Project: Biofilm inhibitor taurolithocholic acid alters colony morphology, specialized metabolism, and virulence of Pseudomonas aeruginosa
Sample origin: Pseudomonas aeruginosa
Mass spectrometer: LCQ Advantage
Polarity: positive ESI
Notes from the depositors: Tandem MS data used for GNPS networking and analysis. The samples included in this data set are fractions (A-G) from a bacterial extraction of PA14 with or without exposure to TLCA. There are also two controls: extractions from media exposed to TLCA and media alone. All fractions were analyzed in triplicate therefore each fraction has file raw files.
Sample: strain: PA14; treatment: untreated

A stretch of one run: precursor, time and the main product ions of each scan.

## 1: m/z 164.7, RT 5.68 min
top (70-100%)	132.7; 149.7; 133.6
high (30-70%)	131.9; 150.6; 119.7; 104.8; 164.7; 148.2
mid (10-30%)	136.6; 146.7
low (0-10%)	120.7; 117.7

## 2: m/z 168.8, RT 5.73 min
top (70-100%)	150.7
high (30-70%)	136.7
mid (10-30%)	106.5; 154.5
low (0-10%)	126.7; 152.5; 122.9

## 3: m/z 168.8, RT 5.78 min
top (70-100%)	150.7
high (30-70%)	133.0
mid (10-30%)	150.1; 136.7; 124.9; 154.7; 109.0
low (0-10%)	105.3; 106.7; 122.8

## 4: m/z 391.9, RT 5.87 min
top (70-100%)	149.0; 278.7; 166.7
mid (10-30%)	260.5
low (0-10%)	279.7; 149.8; 112.8; 259.7; 167.7; 277.5; 261.5; 373.2; 180.8; 258.3; 377.1

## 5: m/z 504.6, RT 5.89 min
top (70-100%)	433.6
mid (10-30%)	306.5; 475.0
low (0-10%)	491.1; 480.5; 298.9; 365.6; 418.1; 504.7

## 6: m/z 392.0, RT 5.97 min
top (70-100%)	149.0
high (30-70%)	166.7; 278.7
mid (10-30%)	260.4
low (0-10%)	279.7; 149.9; 167.9; 112.3; 261.8; 367.9; 148.4; 377.4; 259.0; 133.4; 275.1

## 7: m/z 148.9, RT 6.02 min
top (70-100%)	116.6
mid (10-30%)	134.0; 134.6; 102.7
low (0-10%)	115.7; 129.8; 117.8; 105.9; 106.9; 130.8

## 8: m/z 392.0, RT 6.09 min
top (70-100%)	149.0
high (30-70%)	278.7; 166.8
mid (10-30%)	260.4
low (0-10%)	279.7; 149.8; 258.8; 256.0; 112.4; 336.0; 373.8; 274.1; 267.5

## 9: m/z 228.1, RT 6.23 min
top (70-100%)	210.7
high (30-70%)	180.5; 216.7
mid (10-30%)	199.8; 209.9; 155.0; 182.8
low (0-10%)	134.5; 208.9

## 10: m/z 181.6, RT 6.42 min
top (70-100%)	167.5; 149.6
high (30-70%)	165.0
mid (10-30%)	162.9; 122.8; 82.7; 181.6; 107.0; 105.7
low (0-10%)	164.2; 79.5; 152.9; 111.1; 178.7; 119.8

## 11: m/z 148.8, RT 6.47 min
top (70-100%)	116.7
high (30-70%)	148.5; 134.5
mid (10-30%)	133.6; 130.9; 114.9
low (0-10%)	121.0; 129.9; 102.1; 112.8; 107.7

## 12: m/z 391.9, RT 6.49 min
top (70-100%)	149.0
high (30-70%)	278.7; 166.8
mid (10-30%)	260.5
low (0-10%)	279.7; 150.0; 259.6; 163.0; 112.9; 277.8; 111.8; 165.9; 168.1

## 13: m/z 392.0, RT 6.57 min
top (70-100%)	149.0
high (30-70%)	278.8; 166.7
mid (10-30%)	260.5
low (0-10%)	150.0; 279.8; 259.8; 167.8; 278.0; 112.6; 111.4; 320.4; 165.4

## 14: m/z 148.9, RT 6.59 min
top (70-100%)	116.6
mid (10-30%)	134.5; 129.9
low (0-10%)	119.8; 112.8; 130.7; 72.8; 58.8; 102.7; 136.3; 84.8

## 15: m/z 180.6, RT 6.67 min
top (70-100%)	162.8
high (30-70%)	148.6
mid (10-30%)	122.8; 149.6; 105.1; 111.0
low (0-10%)	138.9

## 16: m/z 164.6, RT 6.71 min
top (70-100%)	149.7; 133.7; 131.7
high (30-70%)	132.7; 146.2
mid (10-30%)	150.6; 136.8; 164.5; 90.8; 147.0; 104.8; 130.6; 94.0
low (0-10%)	112.5; 89.7; 135.4; 119.3; 117.8; 105.5

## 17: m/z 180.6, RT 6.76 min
top (70-100%)	162.6
high (30-70%)	180.2; 105.1; 149.0; 122.8
mid (10-30%)	133.7; 168.9; 84.8; 135.3; 98.8; 165.6; 147.8
low (0-10%)	166.7; 138.8

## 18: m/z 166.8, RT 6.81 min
top (70-100%)	105.1; 152.7
high (30-70%)	148.4; 152.0
mid (10-30%)	134.7; 120.1; 149.1; 150.1
low (0-10%)	122.7; 105.8; 132.8

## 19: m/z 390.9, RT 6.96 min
top (70-100%)	149.0; 278.7
high (30-70%)	166.8
mid (10-30%)	260.5
low (0-10%)	180.5; 259.2; 149.7; 163.2; 112.7; 369.4

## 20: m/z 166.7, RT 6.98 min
top (70-100%)	148.9
high (30-70%)	152.6; 119.9; 151.8; 134.0; 136.6
mid (10-30%)	134.8; 73.0; 74.7; 150.8; 138.7; 105.9; 108.6; 148.0
low (0-10%)	104.5; 130.9

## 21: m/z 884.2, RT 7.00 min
top (70-100%)	629.8
mid (10-30%)	866.0
low (0-10%)	835.0

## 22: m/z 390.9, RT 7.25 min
top (70-100%)	149.0
high (30-70%)	278.7; 166.8
mid (10-30%)	260.3
low (0-10%)	378.4; 112.6; 226.7

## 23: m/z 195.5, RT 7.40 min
top (70-100%)	163.7; 163.0; 180.5
high (30-70%)	162.2; 97.0; 181.5; 119.8; 95.1; 132.9
mid (10-30%)	130.6; 178.1
low (0-10%)	177.4

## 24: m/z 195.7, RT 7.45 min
top (70-100%)	163.8
high (30-70%)	181.5
mid (10-30%)	162.4; 180.4; 163.0; 195.6; 176.7
low (0-10%)	88.7; 179.0; 132.7; 81.1; 178.0; 176.1

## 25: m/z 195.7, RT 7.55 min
top (70-100%)	163.8
high (30-70%)	181.4; 195.3
mid (10-30%)	180.5; 163.0; 167.1; 95.1
low (0-10%)	148.8; 132.6; 192.8; 150.7; 176.9; 178.8; 149.6

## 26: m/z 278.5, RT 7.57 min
top (70-100%)	204.1
high (30-70%)	148.8
low (0-10%)	250.7; 236.2; 214.8; 189.9; 232.9; 206.8; 204.9

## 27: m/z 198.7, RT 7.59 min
top (70-100%)	180.6; 179.8; 182.4
high (30-70%)	82.8; 166.7; 163.1; 152.4
mid (10-30%)	150.0; 97.0; 144.9; 110.4; 84.7; 165.8; 111.1; 158.4; 184.3; 138.9
low (0-10%)	196.9

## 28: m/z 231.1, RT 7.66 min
top (70-100%)	213.7
mid (10-30%)	231.2; 212.8
low (0-10%)	184.8; 147.0; 158.8

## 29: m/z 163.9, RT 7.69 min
top (70-100%)	149.5
high (30-70%)	104.8; 133.4
mid (10-30%)	148.4; 130.5; 132.0; 88.6; 163.8; 146.4; 120.9
low (0-10%)	106.9; 94.9

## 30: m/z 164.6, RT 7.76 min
top (70-100%)	149.7; 150.6; 132.8; 131.7
high (30-70%)	133.8; 146.4
mid (10-30%)	106.8; 90.0; 126.6; 135.5; 105.0
low (0-10%)	105.7; 120.5; 102.0; 130.4; 147.7; 103.3

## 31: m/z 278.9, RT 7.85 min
top (70-100%)	204.7
high (30-70%)	167.0
mid (10-30%)	268.1
low (0-10%)	187.1; 243.3; 228.5; 166.3; 246.6; 235.2; 149.0; 263.6; 134.0

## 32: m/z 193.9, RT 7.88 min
top (70-100%)	176.6; 161.7
high (30-70%)	178.7; 85.6; 179.4
mid (10-30%)	129.5; 114.2; 116.6; 104.8; 102.7; 134.5; 193.7
low (0-10%)	164.9; 132.9

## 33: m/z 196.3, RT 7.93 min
top (70-100%)	163.7
high (30-70%)	181.4
mid (10-30%)	180.1
low (0-10%)	162.9; 173.0; 178.9; 178.0; 169.6; 127.1

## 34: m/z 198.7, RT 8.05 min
top (70-100%)	180.0; 163.1
mid (10-30%)	166.8; 180.9; 154.4; 184.4; 152.8; 147.8; 197.0
low (0-10%)	104.8; 172.5

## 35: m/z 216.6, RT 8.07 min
top (70-100%)	198.5
high (30-70%)	122.0
mid (10-30%)	184.8; 199.1; 174.1; 184.0; 155.9
low (0-10%)	143.0; 216.9; 106.8; 191.0; 187.5

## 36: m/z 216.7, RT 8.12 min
top (70-100%)	198.8
mid (10-30%)	112.9; 202.2; 180.9; 161.0; 169.9
low (0-10%)	199.6; 188.9; 216.5; 196.4

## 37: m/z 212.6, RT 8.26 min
top (70-100%)	194.6; 212.4
high (30-70%)	171.3; 182.0; 127.0; 169.6
mid (10-30%)	188.7; 112.8; 138.6; 162.9; 179.9
low (0-10%)	198.6; 202.3

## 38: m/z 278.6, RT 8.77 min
top (70-100%)	148.9; 204.6
high (30-70%)	233.0; 203.9; 150.4
mid (10-30%)	218.1; 166.8; 263.7; 249.3; 278.8; 264.7
low (0-10%)	261.4; 250.8; 221.6

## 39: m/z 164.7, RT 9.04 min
top (70-100%)	132.7; 149.6
high (30-70%)	150.7; 133.8; 131.7; 105.7
mid (10-30%)	146.9; 119.8; 122.7; 164.7
low (0-10%)	120.8; 149.0; 128.8; 135.4; 116.7

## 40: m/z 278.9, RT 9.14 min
top (70-100%)	149.1; 166.6; 204.5
high (30-70%)	239.5
mid (10-30%)	270.3; 165.8; 250.0; 259.8; 264.7; 263.7; 180.6
low (0-10%)	232.8; 245.4; 225.8

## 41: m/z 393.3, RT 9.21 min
top (70-100%)	148.9; 166.7
high (30-70%)	149.9; 279.9; 261.1; 280.8; 351.1
mid (10-30%)	348.2; 312.5; 363.0; 168.0; 162.9; 262.7; 168.9; 261.9; 279.1; 150.8; 320.4; 151.5; 112.6; 278.1
low (0-10%)	361.7; 276.4; 303.0; 350.4; 246.8; 338.0

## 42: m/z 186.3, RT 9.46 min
top (70-100%)	168.7
high (30-70%)	150.7
mid (10-30%)	157.5; 129.7
low (0-10%)	122.9; 136.9; 140.9; 115.8; 174.4; 154.7

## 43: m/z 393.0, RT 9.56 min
top (70-100%)	149.0
high (30-70%)	279.7; 150.1; 278.9
mid (10-30%)	167.9; 280.8; 166.8; 261.0
low (0-10%)	351.7; 163.1; 166.1; 176.9; 112.6; 373.7; 326.1; 165.3; 317.1; 300.0; 317.8; 302.8; 353.8; 261.8; 229.0

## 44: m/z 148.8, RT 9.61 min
top (70-100%)	116.6
high (30-70%)	134.4
mid (10-30%)	129.8
low (0-10%)	132.0; 93.1; 114.5; 85.5; 130.5; 120.8

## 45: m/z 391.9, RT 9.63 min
top (70-100%)	149.0
high (30-70%)	166.7; 278.8
mid (10-30%)	260.6
low (0-10%)	278.2; 279.8; 112.6; 150.1; 259.7; 180.8; 168.0; 297.9

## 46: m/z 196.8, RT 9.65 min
top (70-100%)	163.7
mid (10-30%)	181.5; 182.5; 178.8
low (0-10%)	164.7; 69.0; 112.7; 176.9; 150.7

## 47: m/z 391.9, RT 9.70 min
top (70-100%)	149.0
high (30-70%)	166.7; 278.8
mid (10-30%)	260.4
low (0-10%)	278.2; 112.4; 166.0; 279.8; 150.0; 320.4; 375.7; 180.7; 163.1; 373.5

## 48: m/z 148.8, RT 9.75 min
top (70-100%)	116.7
high (30-70%)	134.3
mid (10-30%)	130.2
low (0-10%)	101.9; 130.9; 102.7; 138.5; 104.8; 133.4

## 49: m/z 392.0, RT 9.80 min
top (70-100%)	149.0
high (30-70%)	278.7; 166.7
mid (10-30%)	260.5
low (0-10%)	279.8; 150.1; 112.6; 261.3; 338.0; 278.0; 391.7; 259.8; 167.7; 163.3; 160.3; 249.1

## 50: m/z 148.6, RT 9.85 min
top (70-100%)	116.7
mid (10-30%)	134.3; 115.5
low (0-10%)	130.8; 104.9; 129.8; 101.6

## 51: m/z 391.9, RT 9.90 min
top (70-100%)	149.0
high (30-70%)	278.7; 166.8
mid (10-30%)	260.4
low (0-10%)	277.8; 112.5; 279.7; 259.3; 150.2; 163.1; 180.6; 364.7
